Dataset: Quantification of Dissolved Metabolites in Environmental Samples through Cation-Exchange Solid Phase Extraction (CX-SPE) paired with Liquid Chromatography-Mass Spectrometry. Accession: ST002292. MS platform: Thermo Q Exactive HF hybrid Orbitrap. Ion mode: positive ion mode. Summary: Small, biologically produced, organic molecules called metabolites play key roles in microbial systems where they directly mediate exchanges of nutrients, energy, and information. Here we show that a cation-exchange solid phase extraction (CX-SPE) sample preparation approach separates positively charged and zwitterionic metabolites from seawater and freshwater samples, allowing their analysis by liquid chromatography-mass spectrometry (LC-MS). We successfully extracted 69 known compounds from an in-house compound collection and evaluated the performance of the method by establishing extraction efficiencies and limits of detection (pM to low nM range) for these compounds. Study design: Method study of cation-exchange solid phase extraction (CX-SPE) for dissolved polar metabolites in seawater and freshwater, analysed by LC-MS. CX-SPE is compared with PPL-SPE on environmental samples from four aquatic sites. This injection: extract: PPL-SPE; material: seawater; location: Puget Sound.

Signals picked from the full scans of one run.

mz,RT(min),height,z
281.113,2.26,7.8e4,-
317.170,2.26,7.8e4,-
338.159,2.26,7.8e4,-
98.060,2.26,7.8e4,-
428.227,2.26,7.8e4,-
180.065,2.26,7.7e4,-
354.154,2.26,7.7e4,-
304.139,2.26,7.6e4,-
410.180,2.26,7.6e4,-
155.081,2.26,7.6e4,-
254.102,2.26,7.6e4,-
428.192,2.26,7.6e4,-
244.118,2.26,7.5e4,-
374.181,2.26,7.5e4,-
206.081,2.26,7.5e4,-
218.102,2.26,7.5e4,-
239.102,2.26,7.4e4,-
177.091,2.26,7.4e4,-
242.102,2.26,7.4e4,-
220.097,2.26,7.4e4,-
206.118,2.26,7.4e4,-
370.149,2.26,7.4e4,-
335.148,2.26,7.3e4,-
328.139,2.26,7.2e4,-
308.160,2.26,7.1e4,-
286.128,2.26,7.1e4,-
299.160,2.26,7.1e4,-
153.066,2.26,7.0e4,-
99.044,2.26,7.0e4,-
256.154,2.26,6.9e4,-
191.081,2.26,6.9e4,-
355.186,2.26,6.9e4,-
263.103,2.26,6.8e4,-
292.138,2.26,6.8e4,-
324.144,2.26,6.8e4,-
214.143,2.26,6.6e4,-
285.144,2.26,6.6e4,-
149.096,2.26,6.5e4,-
324.154,2.26,6.5e4,-
341.171,2.26,6.5e4,-
402.212,2.26,6.5e4,-
128.071,2.26,6.4e4,-
121.065,2.26,6.4e4,-
396.165,2.26,6.4e4,-
271.128,2.26,6.3e4,-
179.081,2.26,6.2e4,-
289.175,2.26,6.0e4,-
440.227,2.26,6.0e4,-
141.102,2.26,5.9e4,-
334.150,2.26,5.9e4,-
339.143,2.26,5.8e4,-
292.118,2.26,5.8e4,-
283.165,2.26,5.6e4,-
174.112,2.26,5.6e4,-
280.154,2.26,5.5e4,-
402.176,2.26,5.5e4,-
442.207,2.26,5.4e4,-
353.170,2.26,5.3e4,-
366.154,2.26,5.3e4,-
350.171,2.26,5.3e4,-
307.165,2.26,5.3e4,-
222.112,2.27,1.3e5,-
207.123,2.27,1.1e5,-
290.171,2.27,1.1e5,-
256.118,2.27,9.2e4,-
331.197,2.27,8.8e4,-
335.123,2.27,8.8e4,-
219.133,2.27,8.7e4,-
163.098,2.27,8.5e4,-
200.092,2.27,8.3e4,-
394.186,2.27,8.2e4,-
234.112,2.27,8.2e4,-
293.113,2.27,8.1e4,-
127.087,2.27,7.8e4,-
278.139,2.27,7.1e4,-
157.097,2.27,6.5e4,-
351.155,2.27,6.5e4,-
294.144,2.27,5.8e4,-
329.171,2.27,5.7e4,-
308.149,2.27,5.6e4,-
454.207,2.27,5.5e4,-
416.228,2.27,5.5e4,-
275.160,2.27,5.4e4,-
358.150,2.27,5.4e4,-
438.211,2.27,4.9e4,-
385.196,2.27,4.7e4,-
160.097,2.30,6.4e4,-
504.264,2.30,4.7e4,-
382.199,2.32,3.9e4,-
98.097,2.32,3.7e4,-
422.183,2.33,8.5e4,-
96.081,2.33,4.1e4,-
145.097,2.33,3.9e4,-
315.300,2.33,3.4e4,-
122.060,2.33,3.4e4,-
505.221,2.35,6.6e4,-
297.181,2.35,5.6e4,-
272.185,2.35,5.2e4,-
220.133,2.35,3.8e4,-
578.273,2.35,3.6e4,-
245.113,2.35,3.2e4,-
121.029,2.35,2.8e4,-
181.108,2.35,2.4e4,-
256.059,2.37,3.6e4,-
108.081,2.38,4.2e4,-
439.210,2.38,2.8e4,-
123.040,2.40,4.1e4,-
131.118,2.40,2.6e4,-
111.044,2.40,2.2e4,-
134.071,2.41,3.4e4,-
194.128,2.41,1.6e4,-
447.160,2.44,3.2e4,-
615.261,2.44,2.9e4,-
252.048,2.44,2.6e4,-
112.062,2.44,2.5e4,-
226.211,2.44,2.3e4,-
179.118,2.44,2.2e4,-
149.060,2.44,1.9e4,-
143.081,2.46,4.0e4,-
214.126,2.46,3.2e4,-
135.102,2.46,2.9e4,-
195.088,2.46,2.9e4,-
164.093,2.46,2.3e4,-
383.133,2.46,2.3e4,-
337.139,2.46,2.2e4,-
100.051,2.46,2.2e4,-
236.128,2.46,1.9e4,-
230.248,2.47,6.4e4,-
656.253,2.47,5.2e4,-
131.162,2.47,2.8e4,-
266.139,2.47,1.8e4,-
96.058,2.49,2.7e4,-
212.033,2.51,7.2e4,-
126.077,2.51,4.9e4,-
449.337,2.51,2.7e4,-
87.045,2.51,2.6e4,-
224.100,2.51,2.6e4,-
67.030,2.51,2.3e4,-
275.103,2.51,2.2e4,-
335.159,2.51,2.0e4,-
330.154,2.52,1.6e4,-
91.095,2.54,2.6e4,-
227.267,2.54,2.4e4,-
302.160,2.54,2.2e4,-
244.133,2.54,1.7e4,-
226.128,2.55,1.2e5,-
231.084,2.55,3.1e4,-
150.112,2.55,2.9e4,-
191.092,2.55,2.7e4,-
260.149,2.55,1.8e4,-
68.050,2.57,3.1e4,-
150.091,2.57,2.8e4,-
61.048,2.58,2.1e4,-
170.081,2.58,2.0e4,-
164.070,2.58,1.6e4,-
420.120,2.60,1.1e5,-
89.071,2.60,5.2e4,-
164.107,2.60,2.8e4,-
460.238,2.60,2.6e4,-
422.202,2.60,2.5e4,-
207.124,2.60,1.9e4,-
163.086,2.60,1.9e4,-
297.049,2.62,3.8e4,-
208.170,2.62,2.2e4,-
245.078,2.62,2.0e4,-
132.056,2.62,2.0e4,-
221.129,2.62,1.7e4,-
202.180,2.63,3.1e4,-
180.113,2.63,1.9e4,-
398.125,2.65,3.4e4,-
251.054,2.65,2.6e4,-
156.065,2.65,1.9e4,-
176.092,2.65,1.9e4,-
67.030,2.66,2.2e4,-
204.123,2.66,2.1e4,-
166.975,2.68,4.1e4,-
243.149,2.68,2.4e4,-
416.214,2.68,2.3e4,-
156.138,2.68,2.3e4,-
61.061,2.68,1.9e4,-
246.145,2.68,1.7e4,-
62.982,2.69,1.1e5,-
391.189,2.69,2.9e4,-
475.297,2.69,2.5e4,-
194.129,2.69,1.8e4,-
210.185,2.69,1.8e4,-
150.128,2.71,2.5e4,-
253.191,2.72,5.5e4,-
156.077,2.72,3.0e4,-
590.063,2.72,3.0e4,-
276.107,2.72,2.6e4,-
226.211,2.72,2.4e4,-
484.057,2.72,2.3e4,-
304.175,2.72,1.9e4,-
93.045,2.74,6.8e4,-
128.107,2.74,4.1e4,-
137.107,2.74,3.1e4,-
314.180,2.74,2.5e4,-
137.082,2.74,2.3e4,-
141.113,2.74,2.1e4,-
145.076,2.74,1.8e4,-
146.060,2.76,8.2e4,-
178.159,2.76,4.1e4,-
366.211,2.76,2.0e4,-
383.133,2.76,1.8e4,-
295.128,2.76,1.8e4,-
186.149,2.77,2.9e4,-
154.050,2.77,2.7e4,-
158.096,2.77,2.7e4,-
135.044,2.77,1.8e4,-
124.039,2.79,7.0e4,-
123.055,2.79,5.3e4,-
431.384,2.79,4.4e4,-
503.123,2.79,4.0e4,-
708.510,2.79,1.9e4,-
411.260,2.79,1.8e4,-
311.160,2.79,1.5e4,-
680.994,2.80,7.6e4,-
259.165,2.80,1.9e4,-
145.979,2.82,2.7e4,-
93.034,2.82,2.6e4,-
109.101,2.82,2.5e4,-
73.065,2.82,1.8e4,-
195.076,2.82,1.7e4,-
442.868,2.83,1.2e5,-
267.968,2.83,1.2e5,-
269.966,2.83,1.2e5,-
398.993,2.83,1.1e5,-
416.020,2.83,1.1e5,-
326.843,2.83,1.1e5,-
181.033,2.83,1.0e5,-
444.867,2.83,1.0e5,-
519.946,2.83,9.9e4,-
464.992,2.83,9.8e4,-
103.956,2.83,9.7e4,-
189.019,2.83,9.2e4,-
357.967,2.83,8.6e4,-
343.870,2.83,8.4e4,-
384.978,2.83,7.2e4,-
504.918,2.83,6.5e4,-
443.032,2.83,6.3e4,-
620.943,2.83,5.8e4,-
151.012,2.83,5.7e4,-
418.018,2.83,5.5e4,-
544.959,2.83,5.4e4,-
315.043,2.83,5.3e4,-
546.957,2.83,5.3e4,-
239.944,2.83,5.3e4,-
237.946,2.83,5.2e4,-
386.976,2.83,4.8e4,-
277.952,2.83,4.7e4,-
105.954,2.83,4.4e4,-
121.966,2.83,4.3e4,-
339.920,2.83,4.3e4,-
219.899,2.83,4.3e4,-
152.948,2.83,4.2e4,-
279.950,2.83,4.1e4,-
221.897,2.83,3.9e4,-
459.895,2.83,3.8e4,-
191.018,2.83,3.8e4,-
473.910,2.83,3.3e4,-
666.000,2.83,3.3e4,-
192.888,2.83,3.1e4,-
456.884,2.83,3.0e4,-
591.852,2.83,3.0e4,-
312.910,2.83,2.9e4,-
194.887,2.83,2.8e4,-
202.216,2.83,2.6e4,-
140.986,2.83,2.4e4,-
286.918,2.83,2.4e4,-
123.964,2.83,2.3e4,-
305.942,2.83,2.2e4,-
227.183,2.83,2.1e4,-
227.262,2.83,2.1e4,-
149.013,2.85,1.3e5,-
103.087,2.85,1.2e5,-
517.948,2.85,9.0e4,-
99.092,2.85,5.1e4,-
139.098,2.85,2.4e4,-
622.941,2.85,2.2e4,-
100.087,2.85,2.1e4,-
288.144,2.85,1.9e4,-
466.990,2.87,6.6e4,-
126.055,2.87,5.2e4,-
400.992,2.87,4.1e4,-
359.965,2.87,3.4e4,-
149.060,2.87,2.2e4,-
89.060,2.87,1.8e4,-
212.897,2.88,2.4e4,-
127.050,2.90,2.0e4,-
119.086,2.91,2.4e4,-
318.155,2.91,1.9e4,-
116.107,2.93,9.3e4,-
114.055,2.93,3.0e4,-
366.211,2.93,2.7e4,-
111.081,2.93,2.2e4,-
180.113,2.93,2.0e4,-
132.056,2.93,1.9e4,-
61.048,2.94,1.9e4,-
442.274,2.96,4.9e4,-
243.134,2.96,2.9e4,-
316.175,2.96,2.5e4,-
163.086,2.97,2.0e4,-
253.128,3.01,6.0e4,-
302.138,3.01,2.8e4,-
234.185,3.01,2.2e4,-
179.118,3.01,1.9e4,-
383.133,3.01,1.8e4,-
100.051,3.01,1.7e4,-
69.045,3.02,1.1e5,-
292.035,3.02,6.8e4,-
401.248,3.02,4.0e4,-
298.176,3.02,3.1e4,-
578.274,3.02,2.8e4,-
123.040,3.02,2.4e4,-
298.186,3.02,2.2e4,-
182.118,3.02,2.0e4,-
130.061,3.02,1.9e4,-
429.278,3.04,4.9e4,-
371.092,3.04,3.1e4,-
207.124,3.04,2.1e4,-
304.175,3.04,2.0e4,-
240.123,3.04,2.0e4,-
100.087,3.04,1.9e4,-
251.985,3.04,1.8e4,-
493.327,3.04,1.7e4,-
247.165,3.04,1.7e4,-
167.093,3.05,4.5e4,-
281.186,3.05,2.8e4,-
238.108,3.05,2.5e4,-
235.107,3.05,2.5e4,-
394.189,3.05,2.1e4,-
105.070,3.05,1.9e4,-
506.040,3.05,1.8e4,-
406.204,3.05,1.7e4,-
161.096,3.07,2.3e4,-
208.170,3.07,2.1e4,-
329.170,3.07,1.8e4,-
354.336,3.07,1.6e4,-
213.160,3.08,2.8e4,-
208.097,3.08,2.7e4,-
438.178,3.08,2.5e4,-
436.342,3.08,2.2e4,-
416.214,3.08,2.0e4,-
391.189,3.08,2.0e4,-
250.107,3.08,1.8e4,-
512.503,3.10,2.5e4,-
197.092,3.10,2.3e4,-
241.118,3.10,2.0e4,-
120.056,3.12,2.7e4,-
288.144,3.12,2.6e4,-
318.300,3.12,2.0e4,-
168.096,3.12,2.0e4,-
178.986,3.12,1.9e4,-
164.082,3.12,1.9e4,-
200.164,3.13,1.8e4,-
536.165,3.13,1.7e4,-
80.948,3.15,4.9e4,-
211.297,3.15,2.6e4,-
244.133,3.15,2.2e4,-
175.039,3.16,6.7e4,-
407.050,3.16,3.3e4,-
148.112,3.16,2.9e4,-
154.097,3.16,2.7e4,-
141.066,3.16,2.6e4,-
137.071,3.16,2.4e4,-
275.103,3.16,2.0e4,-
131.075,3.18,6.7e4,-
339.264,3.18,2.9e4,-
216.066,3.18,2.3e4,-
181.061,3.18,2.2e4,-
212.164,3.18,1.8e4,-
126.077,3.19,4.6e4,-
240.123,3.19,2.5e4,-
145.097,3.19,2.4e4,-
314.179,3.19,2.3e4,-
82.945,3.19,2.2e4,-
251.054,3.19,2.2e4,-
304.175,3.19,2.1e4,-
127.050,3.19,2.0e4,-
261.121,3.19,2.0e4,-
297.144,3.19,1.5e4,-
341.103,3.21,8.4e4,-
198.149,3.21,3.5e4,-
182.081,3.21,2.8e4,-
135.102,3.21,2.2e4,-
140.986,3.21,1.8e4,-
213.094,3.22,1.1e5,-
91.095,3.22,2.6e4,-
293.149,3.22,2.3e4,-
251.223,3.22,2.0e4,-
176.092,3.22,1.9e4,-
398.264,3.22,1.9e4,-
279.159,3.24,2.2e4,-
108.081,3.24,2.0e4,-
295.129,3.24,2.0e4,-
255.134,3.24,1.8e4,-
186.221,3.26,3.8e4,-
615.261,3.26,3.2e4,-
113.060,3.26,3.0e4,-
